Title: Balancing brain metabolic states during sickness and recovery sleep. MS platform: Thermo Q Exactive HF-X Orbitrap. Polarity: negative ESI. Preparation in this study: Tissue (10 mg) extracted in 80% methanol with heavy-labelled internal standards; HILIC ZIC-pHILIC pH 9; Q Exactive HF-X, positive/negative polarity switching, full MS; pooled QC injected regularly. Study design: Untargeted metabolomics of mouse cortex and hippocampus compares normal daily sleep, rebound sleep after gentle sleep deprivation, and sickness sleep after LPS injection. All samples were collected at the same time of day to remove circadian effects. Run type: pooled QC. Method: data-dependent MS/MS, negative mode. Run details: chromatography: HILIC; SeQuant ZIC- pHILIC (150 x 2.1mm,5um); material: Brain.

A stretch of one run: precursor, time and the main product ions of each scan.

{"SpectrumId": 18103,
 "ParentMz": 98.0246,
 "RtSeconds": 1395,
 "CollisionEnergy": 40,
 "mass": [70.030, 71.927, 98.025],
 "intensity": [4, 2, 100]}

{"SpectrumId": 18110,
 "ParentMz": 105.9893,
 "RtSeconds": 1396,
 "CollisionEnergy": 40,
 "mass": [54.001, 59.996, 64.019, 65.014, 78.959, 105.989],
 "intensity": [4, 100, 21, 30, 81, 13]}

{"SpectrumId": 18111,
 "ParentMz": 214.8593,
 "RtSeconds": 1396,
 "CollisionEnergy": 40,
 "mass": [114.934, 116.928, 197.856, 214.859],
 "intensity": [38, 38, 100, 69]}

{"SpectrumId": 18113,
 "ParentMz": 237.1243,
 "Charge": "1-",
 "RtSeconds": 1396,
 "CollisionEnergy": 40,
 "mass": [116.928, 139.171, 141.928, 194.119, 194.906],
 "intensity": [100, 27, 33, 33, 83]}

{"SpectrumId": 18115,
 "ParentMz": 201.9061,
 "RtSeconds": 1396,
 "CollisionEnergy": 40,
 "mass": [88.993, 99.926, 100.925, 116.928],
 "intensity": [2, 6, 2, 100]}

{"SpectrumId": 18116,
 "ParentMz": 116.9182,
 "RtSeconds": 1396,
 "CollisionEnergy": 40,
 "mass": [99.926],
 "intensity": [100]}

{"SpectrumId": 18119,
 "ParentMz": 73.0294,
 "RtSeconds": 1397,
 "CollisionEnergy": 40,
 "mass": [71.014, 73.029],
 "intensity": [1, 100]}

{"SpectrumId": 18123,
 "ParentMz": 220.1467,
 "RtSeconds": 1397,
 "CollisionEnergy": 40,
 "mass": [116.928, 148.053, 177.127, 199.090, 202.851, 205.123, 220.147],
 "intensity": [3, 6, 1, 1, 2, 28, 100]}

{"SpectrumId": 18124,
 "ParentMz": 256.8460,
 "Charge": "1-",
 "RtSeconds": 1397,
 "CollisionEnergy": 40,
 "mass": [99.926, 116.928, 156.895, 239.816],
 "intensity": [5, 100, 4, 2]}

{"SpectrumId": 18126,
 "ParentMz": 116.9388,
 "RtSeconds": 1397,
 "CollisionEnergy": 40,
 "mass": [99.926],
 "intensity": [100]}

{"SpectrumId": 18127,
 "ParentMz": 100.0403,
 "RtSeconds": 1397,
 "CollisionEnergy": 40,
 "mass": [58.030, 92.006],
 "intensity": [100, 16]}

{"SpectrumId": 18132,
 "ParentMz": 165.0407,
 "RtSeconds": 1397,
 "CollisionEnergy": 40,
 "mass": [74.991, 79.957, 80.965, 91.022, 93.001, 93.035, 121.029, 149.009, 165.041],
 "intensity": [7, 28, 2, 4, 3, 2, 18, 100, 19]}
